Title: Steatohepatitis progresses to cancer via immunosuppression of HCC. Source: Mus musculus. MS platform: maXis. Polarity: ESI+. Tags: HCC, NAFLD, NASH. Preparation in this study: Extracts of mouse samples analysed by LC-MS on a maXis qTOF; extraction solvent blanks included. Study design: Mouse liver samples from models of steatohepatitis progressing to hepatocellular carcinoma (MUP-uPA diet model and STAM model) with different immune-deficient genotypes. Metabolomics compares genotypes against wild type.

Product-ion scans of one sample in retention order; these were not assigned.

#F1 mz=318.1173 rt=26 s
119.043(50)
123.044(58)
129.100(48)
136.073(114)
137.044(999)
165.051(184)
182.079(381)
183.083(97)
316.154(74)

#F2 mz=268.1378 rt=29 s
86.096(55)
110.070(64)
132.100(156)
137.044(999)
138.048(71)

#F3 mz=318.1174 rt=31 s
84.078(46)
119.049(43)
129.104(41)
132.097(46)
136.074(314)
137.043(999)
143.118(114)
147.042(45)
165.053(233)
182.078(611)
183.084(84)
189.085(41)
189.122(142)

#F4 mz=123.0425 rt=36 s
95.048(107)
123.042(999)

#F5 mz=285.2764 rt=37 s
109.097(102)
117.088(107)
129.100(115)
132.098(199)
145.059(102)
152.991(110)
154.082(999)
158.090(115)
159.076(105)
173.149(110)
175.116(139)
204.083(121)
229.159(105)
232.148(123)
237.218(121)
257.247(852)
258.248(123)
271.178(186)
275.119(121)
275.251(278)
283.257(241)
285.273(899)

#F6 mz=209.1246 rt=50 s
84.044(241)
84.084(143)
86.095(542)
87.099(130)
102.042(135)
126.090(118)
129.101(114)
131.081(102)
143.119(122)
143.997(98)
151.090(94)
153.062(94)
158.087(212)
172.992(98)
173.129(212)
175.117(999)
176.124(135)
197.125(571)
197.950(98)
200.118(742)
201.087(143)
209.125(534)

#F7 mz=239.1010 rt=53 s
86.097(247)
91.055(139)
110.067(86)
117.062(93)
121.066(76)
130.084(159)
136.077(623)
137.078(222)
143.117(81)
147.032(78)
150.090(73)
150.138(81)
155.974(81)
165.052(323)
166.057(119)
173.098(73)
173.125(116)
182.085(156)
193.097(351)
201.122(101)
214.183(103)
239.104(999)

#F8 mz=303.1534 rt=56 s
110.069(999)
113.062(148)
116.069(154)
129.098(135)
133.058(137)
138.063(266)
141.064(381)
156.073(247)
159.075(274)
164.979(129)
169.099(156)
173.127(236)
186.092(129)
187.071(414)
187.103(211)
189.083(176)
205.079(140)
214.118(159)
257.243(241)
285.153(145)
285.275(977)
301.081(129)

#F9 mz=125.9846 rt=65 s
81.037(102)
84.959(999)
114.969(54)
116.969(150)

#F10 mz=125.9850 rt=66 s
84.959(999)
102.966(48)
108.009(109)
108.986(93)
120.980(137)

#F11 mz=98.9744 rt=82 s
98.975(999)

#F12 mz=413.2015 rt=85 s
168.965(41)
187.107(999)
188.112(46)
199.105(126)
227.103(119)
228.100(66)
245.077(53)
293.175(49)
316.142(55)
317.097(48)
328.131(48)
339.212(67)
381.067(44)
411.184(70)
411.229(103)
413.205(568)

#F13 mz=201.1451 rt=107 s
86.096(999)
87.100(107)
116.072(66)
156.113(95)
158.090(69)
175.118(455)
201.144(805)

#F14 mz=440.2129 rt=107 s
110.070(67)
143.117(132)
171.110(251)
199.105(83)
217.117(156)
221.103(69)
227.101(78)
355.160(999)
355.662(289)
356.154(101)
390.674(58)
396.146(46)
440.210(274)

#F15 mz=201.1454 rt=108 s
86.096(999)
87.098(46)
130.098(58)
175.117(447)
201.145(687)

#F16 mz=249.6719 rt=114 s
86.096(924)
87.099(75)
158.091(62)
175.117(375)
199.178(999)
200.182(165)
227.173(384)
228.173(49)

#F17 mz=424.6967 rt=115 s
120.079(981)
121.082(120)
173.052(40)
191.116(223)
219.110(281)
220.115(40)
255.142(125)
272.166(56)
288.079(58)
343.205(150)
424.696(999)

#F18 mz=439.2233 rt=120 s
110.070(71)
143.115(138)
171.111(268)
215.137(97)
227.101(47)
354.170(999)
354.673(315)
355.172(52)
389.691(71)
439.224(300)

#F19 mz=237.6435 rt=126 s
84.044(49)
84.078(44)
86.096(999)
110.069(46)
129.101(72)
130.094(99)
147.114(155)
158.083(53)
159.091(77)
160.083(49)
165.103(47)
173.992(55)
175.117(272)
185.129(89)
185.156(75)
199.178(61)
202.131(70)
236.125(120)

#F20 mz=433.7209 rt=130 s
84.044(216)
86.096(999)
129.101(252)
130.085(181)
132.100(350)
136.075(247)
143.120(186)
157.131(157)
185.128(193)
187.106(252)
189.121(291)
215.136(172)
227.104(161)
227.174(164)
229.153(229)
243.129(226)
424.713(409)
431.239(611)
431.707(248)
431.736(173)
432.192(186)
433.723(966)

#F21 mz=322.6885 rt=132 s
86.096(999)
87.100(57)
112.085(62)
116.069(43)
129.104(51)
136.074(101)
157.132(46)
158.092(93)
173.090(57)
175.115(114)
183.110(53)
201.121(293)
215.112(124)
229.116(325)
232.137(70)
286.149(94)
303.177(258)
321.172(66)
322.689(400)

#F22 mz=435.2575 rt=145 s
86.096(320)
129.100(84)
173.126(60)
185.163(640)
186.165(47)
199.106(192)
204.131(103)
213.158(489)
214.163(70)
227.100(184)
233.149(45)
263.135(49)
283.136(43)
301.149(95)
318.174(135)
329.181(999)
329.683(277)
330.184(73)
340.184(44)
431.259(48)
433.262(41)
435.258(172)

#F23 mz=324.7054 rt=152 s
84.080(49)
86.096(999)
87.099(50)
120.080(465)
129.101(261)
130.085(148)
147.112(142)
186.122(61)
191.115(74)
199.178(841)
200.181(159)
204.132(461)
219.110(52)
227.173(349)
228.176(56)
233.163(44)
272.170(40)
275.168(250)
324.706(440)

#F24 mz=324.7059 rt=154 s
84.082(78)
86.096(999)
87.100(99)
110.072(110)
120.079(330)
129.102(335)
130.088(205)
147.112(82)
173.125(56)
175.111(61)
186.123(119)
191.117(74)
199.178(441)
204.130(282)
207.088(54)
212.134(54)
215.118(85)
219.110(116)
227.171(194)
233.160(82)
275.166(126)
324.702(238)

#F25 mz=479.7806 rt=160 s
86.096(305)
129.101(76)
136.073(39)
147.111(64)
159.074(69)
185.161(462)
187.069(71)
201.123(41)
202.082(39)
213.157(454)
214.165(43)
215.136(39)
228.132(51)
229.116(64)
246.178(40)
272.160(50)
300.152(114)
328.185(75)
333.213(67)
447.253(68)
477.297(41)
479.783(999)

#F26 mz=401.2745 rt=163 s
86.096(546)
110.069(354)
120.079(999)
129.099(404)
132.099(145)
143.116(171)
155.079(202)
157.132(513)
159.090(320)
185.128(631)
185.161(178)
187.144(190)
201.119(195)
217.149(957)
228.134(161)
229.152(161)
268.164(216)
284.190(890)
314.179(164)
394.857(150)
399.256(214)
401.277(639)

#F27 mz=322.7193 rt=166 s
86.095(433)
129.101(57)
130.083(64)
143.116(999)
144.120(79)
147.111(220)
164.068(53)
171.111(233)
172.115(59)
182.079(115)
187.143(151)
260.194(94)
294.207(47)
322.721(133)

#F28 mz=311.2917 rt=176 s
83.085(829)
93.070(517)
97.101(624)
116.069(508)
120.080(535)
123.118(606)
125.094(473)
130.082(410)
135.119(517)
142.124(579)
149.132(999)
165.163(428)
187.083(455)
188.782(392)
213.183(383)
214.189(437)
233.161(490)
247.240(740)
263.236(678)
265.254(642)
266.253(375)
309.278(615)

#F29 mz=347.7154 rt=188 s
86.097(999)
87.096(132)
110.070(350)
116.077(113)
120.083(245)
132.102(609)
138.065(121)
178.134(235)
179.031(127)
190.106(129)
203.141(187)
206.129(200)
223.151(675)
233.134(129)
251.149(701)
252.151(113)
268.172(187)
282.165(364)
283.177(182)
302.157(200)
335.813(129)
344.170(103)

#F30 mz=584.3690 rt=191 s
86.095(229)
120.078(141)
129.099(92)
132.100(179)
141.101(136)
159.092(90)
169.098(197)
181.095(102)
183.145(117)
199.179(286)
209.091(118)
211.145(178)
212.102(133)
227.175(190)
229.152(999)
230.158(176)
282.178(131)
340.179(87)
356.216(157)
358.198(177)
581.305(112)
584.366(939)

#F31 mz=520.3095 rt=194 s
86.096(330)
120.079(999)
129.100(123)
143.116(476)
157.095(124)
167.077(105)
171.110(476)
173.128(202)
185.092(188)
201.124(105)
204.135(98)
213.120(107)
227.097(114)
270.179(194)
271.178(121)
318.180(445)
363.217(432)
363.718(283)
428.265(106)
436.753(618)
437.252(244)
520.312(216)

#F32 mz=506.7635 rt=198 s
86.096(475)
110.071(448)
120.079(999)
129.101(303)
136.073(510)
146.025(194)
171.109(172)
181.095(191)
201.121(183)
212.098(177)
223.102(147)
229.156(319)
278.176(191)
286.071(172)
302.685(153)
376.212(197)
480.209(180)
503.955(169)
504.259(328)
505.134(161)
505.246(237)
506.762(988)

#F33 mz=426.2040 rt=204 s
86.096(104)
120.079(50)
180.100(999)
181.103(130)
291.197(40)
305.183(541)
306.185(127)
424.178(86)

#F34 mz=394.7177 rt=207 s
86.098(253)
116.067(191)
120.079(191)
129.099(83)
130.047(81)
171.111(88)
213.122(999)
227.113(267)
233.135(90)
233.160(336)
255.107(136)
259.171(87)
261.159(177)
277.138(83)
283.104(103)
287.162(92)
293.207(108)
330.144(106)
380.198(90)
387.012(115)
392.251(103)
393.174(95)

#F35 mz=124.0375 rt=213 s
122.961(44)
123.054(289)
124.039(999)
124.085(102)

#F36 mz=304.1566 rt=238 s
114.051(85)
119.083(91)
125.091(88)
140.032(109)
141.067(91)
154.121(179)
178.036(123)
180.099(76)
195.081(103)
200.114(79)
210.111(106)
212.109(132)
212.920(85)
215.106(159)
223.114(76)
240.101(147)
266.146(91)
272.128(97)
278.092(76)
285.105(85)
302.043(82)
304.160(999)

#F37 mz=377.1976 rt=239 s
95.051(155)
99.079(210)
133.102(134)
135.118(160)
151.112(202)
161.132(347)
171.089(155)
179.139(184)
181.118(137)
245.133(355)
259.201(216)
277.215(773)
278.217(321)
293.207(147)
295.223(999)
321.230(139)
339.229(373)
357.170(150)
357.196(205)
357.238(544)
359.250(208)
375.243(460)

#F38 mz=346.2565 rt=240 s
92.062(112)
103.075(112)
107.047(101)
117.034(388)
139.107(161)
149.962(143)
158.090(129)
163.020(112)
179.009(119)
183.075(91)
207.137(133)
214.084(346)
214.177(115)
295.032(119)
308.077(98)
311.134(98)
327.175(189)
329.207(98)
333.175(126)
344.165(133)
344.250(175)
346.259(999)

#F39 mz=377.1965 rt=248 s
99.078(402)
118.043(158)
123.049(171)
133.099(207)
147.115(207)
151.109(240)
152.140(150)
163.110(252)
179.144(300)
191.099(207)
209.117(979)
211.131(154)
227.127(520)
252.124(154)
276.164(150)
277.214(999)
278.222(219)
295.225(678)
296.221(154)
339.175(199)
342.185(150)
375.207(207)

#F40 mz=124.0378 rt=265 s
116.970(28)
124.038(999)

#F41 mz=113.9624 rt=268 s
90.949(232)
100.944(79)
101.115(218)
103.007(153)
113.964(999)

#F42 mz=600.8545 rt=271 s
86.096(709)
100.076(194)
120.079(277)
126.053(176)
130.056(189)
145.069(176)
159.086(198)
171.110(189)
185.096(176)
185.128(242)
197.181(194)
357.178(260)
363.182(295)
371.256(189)
373.273(207)
428.219(251)
443.215(255)
456.221(233)
547.338(251)
598.428(185)
599.314(224)
600.863(999)

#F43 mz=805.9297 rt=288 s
129.101(54)
136.074(200)
175.120(63)
201.122(377)
202.127(63)
217.078(66)
229.116(169)
251.104(61)
279.099(59)
332.118(49)
405.207(130)
427.186(46)
444.243(44)
445.195(59)
580.260(46)
608.248(58)
609.261(47)
631.377(54)
641.354(54)
759.480(89)
803.405(59)
805.929(999)

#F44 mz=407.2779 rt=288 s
121.100(86)
157.099(107)
159.115(103)
173.132(78)
175.113(95)
185.130(64)
229.155(84)
335.232(307)
343.263(131)
351.230(103)
353.245(784)
354.250(103)
369.235(232)
370.252(79)
371.255(941)
372.251(153)
387.252(706)
388.254(178)
389.266(999)
390.270(271)
405.267(173)
407.281(656)

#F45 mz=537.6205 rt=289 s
86.095(217)
120.081(62)
129.101(233)
136.074(234)
141.099(42)
156.101(87)
171.075(83)
175.116(102)
201.122(999)
202.126(130)
217.080(128)
229.116(492)
235.104(52)
251.101(115)
279.100(47)
330.163(56)
380.146(106)
405.205(83)
518.292(170)
531.616(315)
531.953(215)
537.621(442)

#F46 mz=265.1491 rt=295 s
79.020(118)
83.089(139)
94.056(168)
112.989(109)
144.063(222)
149.130(126)
155.969(122)
159.012(109)
193.065(113)
197.051(130)
197.077(122)
205.089(210)
206.111(399)
215.118(122)
221.062(122)
221.083(126)
224.123(999)
233.127(222)
236.125(193)
242.865(176)
245.133(143)
249.075(101)

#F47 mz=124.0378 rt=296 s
84.952(37)
108.956(46)
113.954(47)
114.966(24)
124.037(999)

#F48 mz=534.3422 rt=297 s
86.095(143)
148.058(77)
169.097(121)
193.099(75)
201.120(117)
230.151(89)
245.069(129)
262.161(75)
313.194(89)
325.205(77)
344.219(309)
345.219(117)
362.228(999)
363.236(198)
429.240(73)
483.259(178)
511.259(153)
519.337(93)
525.946(73)
531.364(107)
531.549(79)
534.340(837)

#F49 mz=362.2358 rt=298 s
81.961(166)
93.068(311)
107.089(141)
121.100(226)
122.020(171)
171.110(171)
185.128(156)
203.172(236)
213.158(271)
249.182(407)
252.186(146)
253.192(477)
285.204(246)
291.089(251)
293.104(181)
305.132(281)
315.141(196)
322.251(146)
327.230(883)
345.202(457)
345.239(582)
362.233(999)

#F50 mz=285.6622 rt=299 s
131.081(81)
135.115(76)
175.026(86)
185.083(81)
187.105(87)
190.086(95)
196.107(89)
197.106(81)
206.111(181)
215.117(311)
215.272(83)
224.123(999)
225.136(121)
233.127(210)
242.130(537)
251.140(546)
252.147(191)
257.248(127)
260.142(470)
263.146(114)
272.156(305)
274.158(111)

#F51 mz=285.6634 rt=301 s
95.088(119)
159.115(246)
178.095(103)
197.047(101)
197.106(225)
199.143(98)
206.111(473)
209.117(98)
215.119(753)
216.121(135)
224.124(999)
233.127(653)
242.133(424)
251.139(396)
253.111(135)
254.147(195)
260.146(516)
263.146(181)
269.106(117)
272.156(657)
274.154(106)
283.164(119)

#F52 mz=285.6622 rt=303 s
81.068(289)
91.054(165)
105.068(173)
119.085(210)
139.078(158)
153.072(165)
200.114(424)
206.111(526)
215.064(184)
215.118(432)
224.122(931)
233.129(755)
242.134(409)
245.136(267)
251.140(999)
260.142(334)
263.150(222)
267.256(165)
272.152(939)
274.152(642)
275.133(203)
283.160(421)

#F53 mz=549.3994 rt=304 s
115.946(41)
120.079(39)
140.072(34)
175.119(62)
184.138(40)
201.119(95)
229.154(34)
233.145(40)
277.083(33)
295.040(39)
325.199(45)
333.189(33)
339.280(39)
358.128(44)
373.177(41)
464.191(52)
481.234(37)
501.764(34)
525.272(60)
546.959(36)
547.350(62)
549.400(999)

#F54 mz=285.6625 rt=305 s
127.040(452)
139.044(234)
147.114(296)
159.115(273)
205.102(223)
206.113(524)
215.117(999)
215.174(262)
216.114(279)
224.124(904)
232.118(223)
233.125(497)
241.129(335)
242.134(809)
245.135(854)
251.142(430)
254.142(352)
257.245(391)
263.144(329)
272.156(329)
273.097(407)
275.127(234)

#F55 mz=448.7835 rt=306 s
81.070(233)
121.102(270)
147.117(259)
173.132(227)
320.294(227)
337.239(301)
348.252(280)
349.259(296)
355.261(581)
373.274(428)
374.281(243)
391.278(344)
392.748(259)
393.260(285)
399.221(264)
401.244(254)
411.230(222)
418.856(227)
428.273(714)
429.226(777)
437.276(534)
447.237(999)

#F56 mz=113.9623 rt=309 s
113.962(999)
114.065(89)

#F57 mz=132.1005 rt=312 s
86.095(589)
87.100(127)
113.961(44)
132.098(999)

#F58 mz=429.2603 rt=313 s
116.069(61)
161.128(123)
221.071(56)
241.079(63)
255.179(55)
277.150(68)
317.210(68)
321.248(56)
323.213(58)
336.222(58)
355.259(68)
371.259(94)
373.263(73)
374.270(102)
389.264(145)
390.256(58)
391.285(82)
392.290(84)
413.304(124)
427.196(66)
427.262(121)
429.259(999)

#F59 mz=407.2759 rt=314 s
119.081(165)
157.106(133)
173.094(121)
193.116(121)
197.132(121)
199.147(245)
213.160(189)
235.147(153)
307.240(133)
325.249(180)
335.234(183)
337.203(171)
343.260(174)
353.243(483)
355.262(283)
371.214(121)
371.257(999)
373.268(268)
389.267(739)
390.276(197)
391.276(242)
405.259(147)

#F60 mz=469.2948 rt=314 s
213.163(68)
337.250(64)
355.260(315)
356.265(112)
373.266(81)
411.215(165)
419.262(89)
428.264(67)
429.230(424)
430.235(77)
431.272(125)
437.273(524)
437.773(215)
446.277(999)
446.780(423)
447.240(876)
448.246(248)
448.785(68)
449.257(72)
449.282(119)
457.784(160)
465.252(134)
